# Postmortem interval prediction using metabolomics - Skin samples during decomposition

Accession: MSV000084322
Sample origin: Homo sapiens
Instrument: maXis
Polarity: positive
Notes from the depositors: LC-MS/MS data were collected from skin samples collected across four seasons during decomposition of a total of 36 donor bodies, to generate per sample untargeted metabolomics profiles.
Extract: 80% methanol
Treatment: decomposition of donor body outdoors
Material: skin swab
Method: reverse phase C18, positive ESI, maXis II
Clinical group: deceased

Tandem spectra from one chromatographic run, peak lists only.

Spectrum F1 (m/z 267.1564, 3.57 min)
strong (>30%): 267.1534
medium (5-30%): 101.0686 144.0488 167.1189 169.0951 180.0097 197.1368 209.0503 209.1177 250.1765 251.1024 260.8879 263.0349 265.1846

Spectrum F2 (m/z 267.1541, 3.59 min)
strong (>30%): 267.1536
medium (5-30%): 96.0855 125.0607 149.1366 163.0787 166.0826 192.1063 209.1047 211.1911 217.2030 222.1459 227.1512 249.1352 254.1144

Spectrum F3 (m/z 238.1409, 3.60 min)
strong (>30%): 238.1383
medium (5-30%): 163.0730
weak (<5%): 95.0824 104.9969 105.0184 125.0594 179.0087 183.0061 209.0359 209.0700 213.0956 220.1400 227.0835 234.0667

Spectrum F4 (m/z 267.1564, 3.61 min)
strong (>30%): 267.1538
medium (5-30%): 93.0727 114.0735 148.1111 167.1084 175.1107 189.0121 208.1046 225.1028 245.0623 246.0535 249.1541 251.1512 251.1806

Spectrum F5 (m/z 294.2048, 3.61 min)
strong (>30%): 95.0852 101.0556 105.0292 183.1155 184.0762 201.0408 204.0993 244.1770 257.0315 275.2278 276.1634 277.2087 292.1957 294.2043

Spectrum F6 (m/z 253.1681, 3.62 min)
strong (>30%): 253.1714
medium (5-30%): 95.0824 105.0727
weak (<5%): 113.0639 121.1025 125.0196 149.0541 165.1070 171.1199 193.8894 219.1080 230.0504 235.2236 247.1056

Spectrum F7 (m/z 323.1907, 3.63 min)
strong (>30%): 323.1913
medium (5-30%): 105.0366 105.0717 143.0640 201.1407 224.1285 237.0754 287.1150 319.1142
weak (<5%): 171.0829 292.1319 305.1761 321.1393 321.1762

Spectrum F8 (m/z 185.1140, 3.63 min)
strong (>30%): 168.1013 185.1112
medium (5-30%): 93.0645 107.0444 121.0943 123.0829 127.0836 131.0774 139.1125 149.0903 161.9712 163.1164 167.1043 181.1229

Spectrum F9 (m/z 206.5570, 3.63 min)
strong (>30%): 97.0283 137.1239 143.9947 162.0914 179.1466 187.0749 189.0795
medium (5-30%): 164.0605

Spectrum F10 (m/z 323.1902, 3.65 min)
strong (>30%): 323.1945
medium (5-30%): 123.0421 204.1021 207.1398 224.1196 263.1656 282.8653 285.1579 321.0927 321.1406
weak (<5%): 169.0750 254.0942 260.1526 306.2505

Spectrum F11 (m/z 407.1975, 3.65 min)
strong (>30%): 99.0786 221.1219 223.1130 233.0655 235.1619 247.1337 251.1262 261.1504 262.1288 279.1497 317.1943 405.1433 405.1828 405.2696

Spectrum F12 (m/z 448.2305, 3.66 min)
strong (>30%): 233.0775
medium (5-30%): 89.0596 133.0823 149.0551 182.0845 220.1697 221.1357 233.0332 234.0810 249.1123 265.1491 353.1393 446.2148 446.2749

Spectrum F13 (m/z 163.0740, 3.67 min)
strong (>30%): 105.0366 163.0733
medium (5-30%): 105.0140 105.0737 107.0679 116.9756 135.0695 135.1157

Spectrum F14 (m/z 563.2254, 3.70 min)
strong (>30%): 337.1030
medium (5-30%): 245.1692 250.1176 284.1041 311.1681 321.1158 325.2014 337.2081 338.1064 361.1722 365.1340 366.1521 389.1863 561.2759

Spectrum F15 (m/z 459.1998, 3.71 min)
strong (>30%): 233.0836 249.1077
medium (5-30%): 89.0628 148.0585 173.1308 177.0932 195.0999 233.0364 234.1364 249.0600 310.1056 343.1486 452.7954 457.2764

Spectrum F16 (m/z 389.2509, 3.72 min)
strong (>30%): 389.2505
medium (5-30%): 159.0552 171.1053 179.0662 195.0996 213.1047 233.0703 293.0635 337.1003 339.1010 353.1858 373.2046 387.1474 387.2101

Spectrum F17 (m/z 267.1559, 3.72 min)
strong (>30%): 267.1559
medium (5-30%): 98.0610 149.0529 170.0663 170.1945 170.9693 203.0972 205.1881 231.0807 232.1102 233.0695 245.0426 247.0912 249.1362

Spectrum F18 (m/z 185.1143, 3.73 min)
strong (>30%): 185.1158
medium (5-30%): 121.1033 127.0908 139.1021 145.1025 163.1074 167.1062 179.9694

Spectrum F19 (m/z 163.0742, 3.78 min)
strong (>30%): 163.0706
medium (5-30%): 105.0361 105.0715 123.0150 135.1167 138.0247 145.0679

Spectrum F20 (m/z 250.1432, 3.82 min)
strong (>30%): 105.0691 118.0860 120.0816 162.0948 166.0815 204.1304 207.1824 209.0450 233.1321 248.2048
medium (5-30%): 133.0366 192.1397 204.0858 227.0118

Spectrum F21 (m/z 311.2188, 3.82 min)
strong (>30%): 93.0664 211.1693 273.1745 275.1933 277.2103 292.1997 293.2072 309.2137
medium (5-30%): 113.0952 163.1182 199.1058 263.1459 268.1573 276.1914

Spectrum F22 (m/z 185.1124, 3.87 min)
strong (>30%): 185.1163
medium (5-30%): 89.0428 107.0948 113.9602 123.1044 125.0958 153.0878 161.9758 163.0851 163.1156 166.0425 166.1341 167.1008 168.1020

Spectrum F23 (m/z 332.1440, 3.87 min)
strong (>30%): 149.0588
medium (5-30%): 86.1024 150.0680 151.1078 175.0916 195.1368 196.1355 200.1256 216.1598 297.2419 305.1962 315.1224 330.1513 330.2535

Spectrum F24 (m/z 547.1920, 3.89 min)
strong (>30%): 337.1013
medium (5-30%): 233.0768 338.1052
weak (<5%): 183.0970 255.1328 277.1692 335.1507 337.2009 339.1180 545.2789

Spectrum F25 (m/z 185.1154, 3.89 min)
strong (>30%): 163.1147 185.1128
medium (5-30%): 121.0952 125.0882 127.0764 132.9694 157.1229 167.0685 167.1036 168.1423 181.0967 181.1305

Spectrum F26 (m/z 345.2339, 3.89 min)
strong (>30%): 163.0738 164.0752
medium (5-30%): 105.0138 105.0333 146.1183 195.0989 209.0703 209.1363 213.1125 226.1435 269.1364 291.2071 343.2159 343.2389

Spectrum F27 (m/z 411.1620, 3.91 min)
strong (>30%): 411.1609
medium (5-30%): 131.0833 208.1375 233.1445 351.1208 351.1445 409.2164 409.2740
weak (<5%): 172.0854 213.1244 239.0939 251.1127 296.1665 409.1186

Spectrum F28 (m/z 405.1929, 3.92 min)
strong (>30%): 131.0920 195.0485 227.1288 233.0847 233.1094 234.1413 248.1024 269.1257 301.1455 309.1564 385.1921 386.2107 387.2730 403.2694

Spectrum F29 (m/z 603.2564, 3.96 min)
strong (>30%): 365.1342
medium (5-30%): 261.1110 366.1364 367.1401
weak (<5%): 133.1074 163.0689 215.0191 225.1112 262.1189 351.1951 366.1811 547.2837 569.1934 601.2127

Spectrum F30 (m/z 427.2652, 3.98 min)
strong (>30%): 427.2674
medium (5-30%): 118.0794 172.1300 233.0891 236.1382 252.1426 267.1443 269.1254 273.0749 284.2072 285.1801 412.3033 425.2048 425.2589

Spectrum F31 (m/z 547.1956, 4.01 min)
strong (>30%): 337.1044
medium (5-30%): 174.1276 200.1293 233.0850 261.1123 286.1075 308.1600 309.1160 309.2172 337.0092 338.0439 338.0916 532.2540 545.2822

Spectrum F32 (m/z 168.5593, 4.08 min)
strong (>30%): 105.0338
medium (5-30%): 81.0696 112.9608 112.9865 148.9894 160.9933 167.0076

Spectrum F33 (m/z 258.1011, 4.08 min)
strong (>30%): 163.0706 164.0717 215.0184 239.1251 240.1989
medium (5-30%): 105.0128 105.0350 167.0602 197.0127 216.0320 229.2153 240.0928 240.2289 241.1806

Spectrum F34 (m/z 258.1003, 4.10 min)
strong (>30%): 105.0356 163.0738 164.0784 197.0121 215.0216 240.1344 240.1940 258.1021
medium (5-30%): 117.0914 160.9891 164.0546 165.0848 170.1155 178.9988

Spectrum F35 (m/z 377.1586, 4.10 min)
strong (>30%): 258.0981
medium (5-30%): 105.0336 160.9894 179.0000 197.0129 197.0804 215.0215 259.1037 277.0753 295.0846 313.0957
weak (<5%): 157.0514 191.0622 278.0768

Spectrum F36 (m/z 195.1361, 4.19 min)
strong (>30%): 91.0511 91.9213 93.0665 109.0723 109.1006 110.1062 125.0501 133.0694 135.1212 136.0845 159.1148 167.1400 176.0889 178.1327

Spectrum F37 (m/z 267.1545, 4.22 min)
strong (>30%): 267.1550
weak (<5%): 95.0851 139.0847 153.0597 163.1117 168.0970 179.0419 192.1196 207.0345 221.1829 227.1325 231.1357 239.1974 249.1299

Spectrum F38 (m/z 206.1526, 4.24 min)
strong (>30%): 206.1496
medium (5-30%): 105.0217 105.0683 106.0556 106.0784 122.0966 173.0585 179.0024 187.1048 193.0244

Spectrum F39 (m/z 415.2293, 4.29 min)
strong (>30%): 189.1087 261.1094 413.2813 415.2302
medium (5-30%): 97.1000 125.0945 135.0921 148.0546 175.0970 229.1921 259.1020 272.2248 360.2124 397.2250

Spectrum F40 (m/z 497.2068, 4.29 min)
strong (>30%): 259.0905 261.1057
medium (5-30%): 260.0968 262.1150 377.1559 497.2011
weak (<5%): 233.0778 235.1304 309.1782 337.1116 437.1452 437.1809 495.1776 495.2451

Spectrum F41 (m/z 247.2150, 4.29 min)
strong (>30%): 247.2150
medium (5-30%): 105.0708 132.0823 165.1617 178.1196
weak (<5%): 161.0787 190.1177 204.0269 217.0694

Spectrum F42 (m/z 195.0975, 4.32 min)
strong (>30%): 101.0577 107.0540 109.0648 149.1383 159.1145
medium (5-30%): 112.0944

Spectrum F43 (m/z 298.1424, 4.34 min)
strong (>30%): 166.0866 252.1453 298.1444
medium (5-30%): 105.0694 166.0497 189.1120 190.1815 237.1062 261.2235 263.0781 279.2037 282.2104 296.2059 296.2413

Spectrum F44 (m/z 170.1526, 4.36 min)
strong (>30%): 170.1514
medium (5-30%): 107.0743 109.0937 125.0993 153.1380

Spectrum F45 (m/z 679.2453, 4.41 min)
strong (>30%): 337.1059 365.1343
medium (5-30%): 338.1104 349.1789 351.2158 353.2251 366.1379 367.1400
weak (<5%): 147.0795 350.1809 352.2008 365.2042 367.2030 677.4142

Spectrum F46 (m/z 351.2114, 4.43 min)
strong (>30%): 351.2119
medium (5-30%): 125.1017 333.2056 335.2296 349.1706 349.2070 349.2544
weak (<5%): 93.0718 105.0616 145.1053 189.0633 211.0992 217.0736 332.2615

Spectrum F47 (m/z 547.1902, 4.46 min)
strong (>30%): 337.1038
medium (5-30%): 233.0730 338.1138
weak (<5%): 234.0803 261.1070 262.1104 320.2450 336.1845 337.0156 338.0611 339.1177 367.1535 509.2488 545.3301

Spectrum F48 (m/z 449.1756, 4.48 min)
strong (>30%): 449.1778
medium (5-30%): 164.0816 164.1110 193.1201 233.0692 233.0943 239.1186 336.2238 430.2922 432.2999 447.1728 447.2057 447.2312 447.2702

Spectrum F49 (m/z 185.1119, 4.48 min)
strong (>30%): 185.1145
medium (5-30%): 93.0724 95.0811 123.0773 123.1150 141.0068 141.1306 144.0643 149.0980 161.9393 168.1340 169.1142
weak (<5%): 144.9770 148.1563

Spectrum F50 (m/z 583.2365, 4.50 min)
strong (>30%): 583.2302
medium (5-30%): 95.0482 159.1178 201.1199 261.1447 267.1490 283.1318 403.1632 463.1861 464.1795 523.2177 524.2133 581.3511
weak (<5%): 337.1151

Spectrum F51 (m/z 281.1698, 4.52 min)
strong (>30%): 281.1689
medium (5-30%): 101.0973 161.1253 165.0970 166.0737 181.1527 182.1297 197.0490 211.0742 225.0918 265.1711 265.2350 265.2522 279.2121

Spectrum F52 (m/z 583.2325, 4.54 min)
strong (>30%): 583.2344
medium (5-30%): 201.1279 267.1519 463.1897 464.1839 523.1475 523.2130 524.2177 581.2848
weak (<5%): 261.1122 337.1075 403.1455 463.1046 581.3615

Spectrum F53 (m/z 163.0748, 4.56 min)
strong (>30%): 163.0719
medium (5-30%): 105.0307 106.0372
weak (<5%): 105.0694 107.0708 113.9588 137.9040

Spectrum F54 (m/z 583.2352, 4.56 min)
strong (>30%): 583.2311
medium (5-30%): 239.1194 261.1139 267.1467 319.1972 337.0991 403.1677 463.1787 464.1883 523.1707 523.2111 581.2507 581.2834 581.3653

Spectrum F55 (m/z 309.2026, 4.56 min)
strong (>30%): 95.0890 123.1215 151.1221 165.0907 173.1028 193.1160 218.1835 255.1736 273.1838 291.1729 291.1956 292.1963 293.2101 307.1477

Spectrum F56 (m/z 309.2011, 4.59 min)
strong (>30%): 291.1955 307.1852 309.2017
medium (5-30%): 85.1085 123.0288 150.0857 158.0660 189.1045 221.1036 247.1016 249.0649 273.1853 274.1924 293.2147

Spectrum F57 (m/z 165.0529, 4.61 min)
strong (>30%): 165.0517
medium (5-30%): 105.0112 105.0313 106.0401 120.9958 121.0088 124.0854 151.9537
weak (<5%): 147.1157

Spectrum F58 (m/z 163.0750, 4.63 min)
strong (>30%): 163.0725
medium (5-30%): 105.0339
weak (<5%): 122.0839

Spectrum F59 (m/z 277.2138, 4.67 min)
strong (>30%): 94.0692 105.0393 105.0567 109.1015 112.1229 135.1232 147.1044 162.0869 163.0726 166.0712 207.1306 233.1350 253.0254 262.2037

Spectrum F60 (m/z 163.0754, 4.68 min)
strong (>30%): 163.0728
medium (5-30%): 98.4692 105.0321
weak (<5%): 156.7631 160.0131

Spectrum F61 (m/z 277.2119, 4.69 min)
strong (>30%): 275.2770 277.2159
medium (5-30%): 91.0557 95.0833 109.0823 109.1027 147.0548 155.0795 155.1069 181.1106 205.1657 207.1135 230.9661 275.2312

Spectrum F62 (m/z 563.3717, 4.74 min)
strong (>30%): 563.3745
medium (5-30%): 189.1115 220.1597 221.1743 227.1174 247.0359 261.1062 271.1054 286.1265 300.2902 343.2091 560.3285 561.2565 561.3399

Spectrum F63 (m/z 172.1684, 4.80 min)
strong (>30%): 172.1666
weak (<5%): 97.0642 111.0392 111.0819 116.1071 130.0430 131.9764 143.1185 144.0003 150.0152

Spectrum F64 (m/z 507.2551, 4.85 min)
strong (>30%): 261.1069
medium (5-30%): 262.1101 269.1261 505.2934 507.2617
weak (<5%): 177.0310 363.2153 372.2183 505.2655

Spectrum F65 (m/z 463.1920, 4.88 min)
strong (>30%): 463.1932
medium (5-30%): 187.1254 243.0506 243.0827 265.1358 276.1942 280.2620 290.2117 306.1468 311.6642 341.1537 461.1628 461.2322 461.2899

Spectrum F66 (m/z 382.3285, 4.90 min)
strong (>30%): 382.3302
medium (5-30%): 128.1329 154.1221 158.1154 172.0865 172.1310 242.2112 251.1961 345.2116 365.2269 365.3436 366.2403 380.2216 380.2380

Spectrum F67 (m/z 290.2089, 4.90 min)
strong (>30%): 151.1090 213.0600 253.2169 271.1659 271.2293 272.1987 290.2119
medium (5-30%): 97.0934 105.0651 136.1155 168.0958 275.2339 288.2146 288.2543

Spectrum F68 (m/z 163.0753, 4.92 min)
strong (>30%): 163.0731
medium (5-30%): 104.0510 104.9906 105.0329 107.0746

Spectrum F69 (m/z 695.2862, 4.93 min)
strong (>30%): 635.2739 695.2834
medium (5-30%): 169.0952 253.1573 254.1599 335.2138 351.2087 353.2262 365.1348 381.2248 382.2207 383.1911 383.2375 575.2515

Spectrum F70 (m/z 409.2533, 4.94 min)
strong (>30%): 409.2510
medium (5-30%): 105.0716 169.1198 350.1683 407.1980 407.2425
weak (<5%): 95.0919 131.1103 210.2242 289.2153 291.1645 393.2800 407.0775 407.3239

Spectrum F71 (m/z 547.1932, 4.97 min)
strong (>30%): 337.1008 338.1098
medium (5-30%): 233.0703 545.2947
weak (<5%): 190.0146 223.1654 229.1516 261.1106 335.0518 335.0878 335.2050 544.4069 545.2397 545.3442

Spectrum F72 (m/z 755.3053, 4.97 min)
strong (>30%): 755.3076
medium (5-30%): 209.1279 409.2548 455.2035 515.2205 575.2408 635.2658 695.2651 696.2947 753.4252
weak (<5%): 207.1170 253.1571 387.1720 576.2415

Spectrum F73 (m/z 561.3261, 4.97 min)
strong (>30%): 227.1273 233.0771 261.1123 323.1929 337.1048 345.2085 383.2206 401.2048 425.1151 542.3568 543.3027 558.3143 559.2935 561.3298

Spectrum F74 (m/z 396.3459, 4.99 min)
strong (>30%): 396.3431
medium (5-30%): 100.1102 128.1408 140.0992 155.0714 296.1859 367.1900
weak (<5%): 139.1177 178.1645 187.1439 191.1396 264.1422 353.1334 394.2043

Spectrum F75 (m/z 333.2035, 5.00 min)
strong (>30%): 149.0564 295.2196 333.2014
medium (5-30%): 119.0818 127.0734 137.1041 173.1178 175.0982 253.2226 254.2071 277.2120 278.2051 296.2356 314.2447

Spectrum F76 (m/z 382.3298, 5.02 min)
strong (>30%): 382.3318
medium (5-30%): 158.1160
weak (<5%): 114.0900 149.0617 158.0976 184.0580 193.1152 226.1750 257.2073 296.2177 365.2368 380.1129 380.2216 380.2581

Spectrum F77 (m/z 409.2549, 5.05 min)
strong (>30%): 409.2531
medium (5-30%): 105.0324 105.0697 125.1058 130.0543 149.0526 183.1014 215.0241 261.1135 295.2305 391.2190 392.2769 407.1536 407.2423

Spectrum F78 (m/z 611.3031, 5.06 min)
strong (>30%): 611.2991
medium (5-30%): 131.0714 170.1108 195.1043 213.0524 227.1254 267.1604 337.0903 338.1041 365.1099 365.1411 423.1981 609.2812 609.3504

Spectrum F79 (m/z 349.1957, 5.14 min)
strong (>30%): 347.2029 347.2457 349.1920
medium (5-30%): 81.0666 148.0422 166.0829 203.0582 276.1313 329.2068 331.1656 331.1931 332.2182 333.2005 347.1803

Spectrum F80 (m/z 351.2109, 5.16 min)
strong (>30%): 156.0939 195.0952 202.1177 224.1231 311.1165 317.1563 333.2118 349.2007 349.2501
medium (5-30%): 164.1026 168.1463 197.0521 250.1850 251.1638

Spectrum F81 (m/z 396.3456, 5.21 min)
strong (>30%): 396.3481
medium (5-30%): 142.1635 158.1214 163.0838 175.1136 187.1153 194.1290 202.1458 215.0869 313.1273 337.1006 380.2616 394.2924
weak (<5%): 111.0792

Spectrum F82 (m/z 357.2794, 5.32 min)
strong (>30%): 163.0769 179.0663 355.2712 357.2833
medium (5-30%): 116.0663 121.0259 133.1053 161.0630 175.0874 235.1615 243.0783 276.2130 291.1840 337.2256

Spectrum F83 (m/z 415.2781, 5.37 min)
strong (>30%): 111.1106 177.0604 357.2842 413.2833
medium (5-30%): 110.0416 149.0596 164.1122 177.1508 223.1634 243.1045 245.0809 250.9838 277.2098 373.0374

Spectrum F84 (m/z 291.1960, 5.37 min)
strong (>30%): 85.1069 95.0772 101.0259 107.0864 112.1165 145.1026 165.1275 191.1340 192.0812 215.1577 229.1630 274.2156 275.2001 291.1997

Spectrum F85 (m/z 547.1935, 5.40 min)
strong (>30%): 337.1001 338.1025
medium (5-30%): 149.0622 182.1634 199.1284 228.1982 230.1414 233.0657 234.2227 274.1778 341.2140 544.3638 544.4146 545.3687

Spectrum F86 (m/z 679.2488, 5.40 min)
strong (>30%): 337.1046 365.1341
medium (5-30%): 338.1192 349.1414 365.1835 366.0936 366.1326
weak (<5%): 191.1399 193.1174 210.1358 362.1935 376.2194 413.2320 435.4949

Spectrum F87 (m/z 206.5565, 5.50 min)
strong (>30%): 105.0296
medium (5-30%): 160.9942 199.9677 204.0857

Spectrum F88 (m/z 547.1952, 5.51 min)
strong (>30%): 337.1031
medium (5-30%): 233.0813 338.1042
weak (<5%): 95.0885 234.0862 293.2089 305.2069 339.1095 545.1722 545.3319 545.3861

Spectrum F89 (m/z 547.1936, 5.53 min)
strong (>30%): 337.1036
medium (5-30%): 233.0789 338.1049 545.1766 545.2919 545.3321
weak (<5%): 234.0846 279.1855 337.0095 337.2267 339.1133

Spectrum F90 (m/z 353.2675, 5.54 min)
strong (>30%): 243.2131 261.2171 351.2112 353.2643
medium (5-30%): 85.0651 91.0550 109.1012 119.0777 121.0962 149.1255 163.1471 173.1205 187.1464 262.2259

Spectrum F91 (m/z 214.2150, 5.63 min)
strong (>30%): 214.2132
medium (5-30%): 88.1123 105.0356 149.0532 149.1347 170.1351
weak (<5%): 123.1132 123.9475 158.1574 159.1566 197.0509 200.0397
